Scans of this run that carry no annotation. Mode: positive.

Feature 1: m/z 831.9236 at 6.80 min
         m/z     Relative
    184.0727           73
    185.0753            9
    648.5662           13
    649.5126           13
    772.5641           20
    786.5979           17
    808.5790            5
    810.5977          100
    811.6000           94
    812.6062           31

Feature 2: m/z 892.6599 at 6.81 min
         m/z     Relative
    184.0737           13
    526.3159            6
    651.5331            6
    652.5334           22
    793.5502           21
    793.5712            7
    794.6863           17
    832.5797           10
    834.5994          100
    892.6652           28

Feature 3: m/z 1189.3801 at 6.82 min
         m/z     Relative
    749.5143           18
    760.5753           14
    760.6002            9
    782.5660           34
    786.5829           33
    808.5723           39
    810.5976           30
    810.6141           11
    832.5771           63
   1189.3741          100

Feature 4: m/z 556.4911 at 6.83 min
         m/z     Relative
    257.2153           13
    283.2269           14
    285.2410           13
    311.2550            6
    313.2729           14
    339.2852           20
    371.2196            5
    521.4520          100
    539.4630            7
    556.4891           40

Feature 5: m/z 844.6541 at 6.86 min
         m/z     Relative
    184.0725           13
    786.5970          100

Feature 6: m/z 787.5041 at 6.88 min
         m/z     Relative
    124.9996            9
    184.0721          100
    185.0746           36
    785.0874           16

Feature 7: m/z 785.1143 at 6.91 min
         m/z     Relative
    184.0733          100
    185.0765            8
    760.5865            8
    761.5896            5
    782.5671            8
    783.5736            9

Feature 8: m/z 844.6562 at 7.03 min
         m/z     Relative
    184.0730           11
    786.5990          100
    844.6443           30

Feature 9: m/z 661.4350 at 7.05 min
         m/z     Relative
    264.2711            4
    381.1324            1
    437.1883            2
    493.2422            4
    493.2589            6
    549.3087           15
    605.3738           23
    659.3134            1
    661.4370          100

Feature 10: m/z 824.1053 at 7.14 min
         m/z     Relative
    124.9978            4
    184.0733          100
    185.0767           10
    775.5336            8
    776.5251            6
    812.6139           75
    813.6188           60
    824.0994           38

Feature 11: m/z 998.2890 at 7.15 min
         m/z     Relative
    281.0505            6
    341.0168            6
    355.0688           18
    371.1017           20
    429.0879           16
    445.1206           14
    503.1050            8
    519.1393            2
    963.2490           13
    998.2876          100

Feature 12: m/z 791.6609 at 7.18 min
         m/z     Relative
    184.0736           14
    185.0757            1
    186.0785            1
    606.5530            7
    608.5934            2
    732.5918            5
    733.5778            1
    735.5687            1
    762.0825            1
    791.6531          100

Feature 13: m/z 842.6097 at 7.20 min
         m/z     Relative
    184.0732            5
    601.5079            1
    659.5372            2
    723.5236            1
    725.5071            1
    759.6374            1
    782.6295            5
    783.5255           11
    784.5858           14
    842.6089          100

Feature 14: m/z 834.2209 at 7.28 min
         m/z     Relative
    281.0479            7
    355.0690           26
    371.1004           32
    429.0899            9
    445.1189           11
    650.5831           11
    651.5925            8
    774.5707           10
    775.5789           21
    834.2177          100

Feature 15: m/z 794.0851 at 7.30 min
         m/z     Relative
    184.0747          100
    492.3377           39
    504.3553           16
    506.3614           28
    605.5499           26
    611.5540            9
    653.5342           31
    734.5200           19
    734.5889           19
    735.5378           18

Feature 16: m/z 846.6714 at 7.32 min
         m/z     Relative
    184.0732           12
    788.6133          100

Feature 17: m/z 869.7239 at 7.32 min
         m/z     Relative
    184.0730           18
    811.6031            8
    811.6657          100
    869.7123           17

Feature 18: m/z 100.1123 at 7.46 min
         m/z     Relative
     53.0420            5
     55.0577          100
     83.0875           72
    100.1142           64

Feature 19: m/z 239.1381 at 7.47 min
         m/z     Relative
     84.0814            8
    105.0315            9
    127.0523            7
    152.0696            7
    155.0456           19
    163.0764           30
    170.0772            6
    197.0880           10
    197.1023           16
    239.1410          100

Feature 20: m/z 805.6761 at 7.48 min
         m/z     Relative
    143.1543            1
    184.0722           16
    622.6110            1
    746.5997            3
    747.6068            2
    776.0942            1
    789.6177            2
    795.6365            2
    796.6415            2
    805.6733          100

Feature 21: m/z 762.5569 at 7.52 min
         m/z     Relative
    100.1133            7
    184.0733           14
    495.2652            2
    551.3284            4
    607.3918            8
    663.4545           17
    760.1352            1
    762.5663          100

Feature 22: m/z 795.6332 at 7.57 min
         m/z     Relative
    132.1388            1
    184.0725            3
    612.5677           10
    736.5572           19
    795.6282          100

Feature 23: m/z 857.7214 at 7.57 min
         m/z     Relative
    184.0726           16
    799.6652          100
    857.7136           27

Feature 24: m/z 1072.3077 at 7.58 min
         m/z     Relative
    281.0515            4
    341.0183            4
    355.0710           16
    371.1022           17
    429.0884           11
    445.1194           12
    503.1052            6
    519.1397            3
   1037.2690           14
   1072.3036          100

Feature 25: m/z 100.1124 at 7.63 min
         m/z     Relative
     53.0413            4
     55.0575          100
     83.0877           77
    100.1142           62

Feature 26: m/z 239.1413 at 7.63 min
         m/z     Relative
     84.0826            6
    105.0354           10
    127.0466           12
    155.0484           11
    163.0750           20
    169.0928            9
    170.0810            8
    197.0964           15
    197.1416            7
    239.1377          100

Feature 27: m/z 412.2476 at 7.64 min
         m/z     Relative
     55.0579            4
     83.0856           14
    100.1138           94
    240.1541            5
    312.1815            8
    325.2761            8
    403.2857           16
    412.2472          100

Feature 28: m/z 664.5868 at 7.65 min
         m/z     Relative
    282.2791            8
    310.3070           10
    327.3383            8
    496.2704           10
    552.3301           13
    565.5651           92
    608.4001           11
    629.5380           14
    646.6084           15
    664.5884          100

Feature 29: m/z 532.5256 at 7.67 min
         m/z     Relative
     89.0607            9
    115.0236            3
    133.0851            3
    143.0165           12
    151.0953           40
    329.2137           20
    347.3235            5
    515.4141           54
    515.4941            6
    532.5284          100

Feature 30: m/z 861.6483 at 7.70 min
         m/z     Relative
    774.6460           19
    788.6757           18
    803.6161           26
    809.6520           19
    814.7017           18
    830.6285           17
    831.6376           22
    835.6642           16
    836.6714           17
    861.6469          100

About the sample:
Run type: pooled QC
Method: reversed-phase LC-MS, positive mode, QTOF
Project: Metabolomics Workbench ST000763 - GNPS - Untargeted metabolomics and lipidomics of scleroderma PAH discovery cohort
